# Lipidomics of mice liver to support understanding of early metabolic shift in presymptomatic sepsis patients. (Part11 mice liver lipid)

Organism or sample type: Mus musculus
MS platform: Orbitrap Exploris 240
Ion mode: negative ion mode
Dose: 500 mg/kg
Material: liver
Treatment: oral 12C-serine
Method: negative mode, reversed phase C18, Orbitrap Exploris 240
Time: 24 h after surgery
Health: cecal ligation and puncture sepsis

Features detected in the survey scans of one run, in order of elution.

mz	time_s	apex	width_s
507.121	130	9.6e4	7
203.074	130	8.1e4	7
524.850	130	7.8e4	8
518.832	130	7.4e4	11
280.941	130	7.0e4	9
706.821	130	7.0e4	10
491.359	130	6.4e4	5
588.819	130	6.3e4	8
485.231	130	6.1e4	3
452.844	130	5.9e4	10
632.817	130	1.1e5	34
508.815	130	7.8e4	7
497.156	130	7.1e4	5
428.270	130	6.3e4	5
248.960	130	5.9e4	12
457.134	131	1.9e5	7
521.082	132	1.5e5	3
513.117	132	1.1e5	4
515.114	132	8.6e4	5
563.149	132	6.6e4	3
516.244	132	6.3e4	7
489.246	132	2.1e5	7
517.240	132	2.0e5	7
465.207	132	1.8e5	4
432.161	132	1.2e5	3
557.059	132	9.3e4	3
635.076	132	8.9e4	3
403.158	132	7.1e4	3
433.191	132	6.8e4	4
465.247	132	6.1e4	14
437.212	132	6.0e4	3
515.190	133	1.6e5	3
252.997	133	1.2e5	56
271.007	133	1.1e5	22
464.075	133	9.5e4	3
466.071	133	8.3e4	3
422.132	133	5.9e4	3
637.051	134	1.5e5	3
671.100	135	1.1e5	5
787.067	135	9.8e4	4
306.937	135	7.3e4	11
788.068	136	7.9e4	3
430.860	138	7.3e4	17
627.067	140	3.2e5	4
608.987	140	1.8e5	3
645.072	140	1.1e5	3
619.016	140	1.1e5	3
583.986	140	8.7e4	3
464.314	140	8.4e4	4
458.861	140	7.2e4	5
498.848	140	6.6e4	21
591.137	140	2.0e5	3
544.039	140	1.7e5	3
203.074	140	1.7e5	3
645.992	140	1.6e5	5
635.001	140	1.4e5	4
486.881	140	8.3e4	11
621.092	140	7.8e4	4
564.830	140	7.6e4	22
230.766	140	7.3e4	22
592.836	140	6.9e4	5
227.494	140	6.9e4	5
551.012	140	6.7e4	4
787.318	140	6.3e4	3
212.929	140	6.3e4	23
560.819	140	6.2e4	49
390.873	140	5.9e4	11
203.087	141	3.1e5	5
524.111	141	3.1e5	4
465.111	141	2.6e5	4
201.071	141	2.0e5	4
533.117	141	1.9e5	4
321.904	141	1.6e5	58
389.076	141	1.2e5	5
647.990	141	9.6e4	4
632.001	141	8.3e4	3
380.165	142	2.2e5	4
294.885	142	2.2e5	74
737.094	142	1.3e5	3
413.212	142	1.1e5	3
421.226	142	1.0e5	7
533.237	142	9.0e4	3
669.110	142	7.7e4	5
675.123	142	6.7e4	3
606.009	142	6.5e4	5
221.889	142	6.3e4	8
491.189	142	3.5e5	4
398.132	142	3.0e5	3
441.207	142	2.3e5	3
450.103	142	1.3e5	3
421.138	142	1.2e5	3
444.068	142	1.1e5	3
219.892	142	7.4e4	8
671.100	144	1.1e5	3
717.105	144	6.4e4	2
595.096	144	1.2e5	3
642.015	144	7.5e4	3
787.066	144	7.5e4	3
631.986	144	6.7e4	3
651.103	145	3.0e5	4
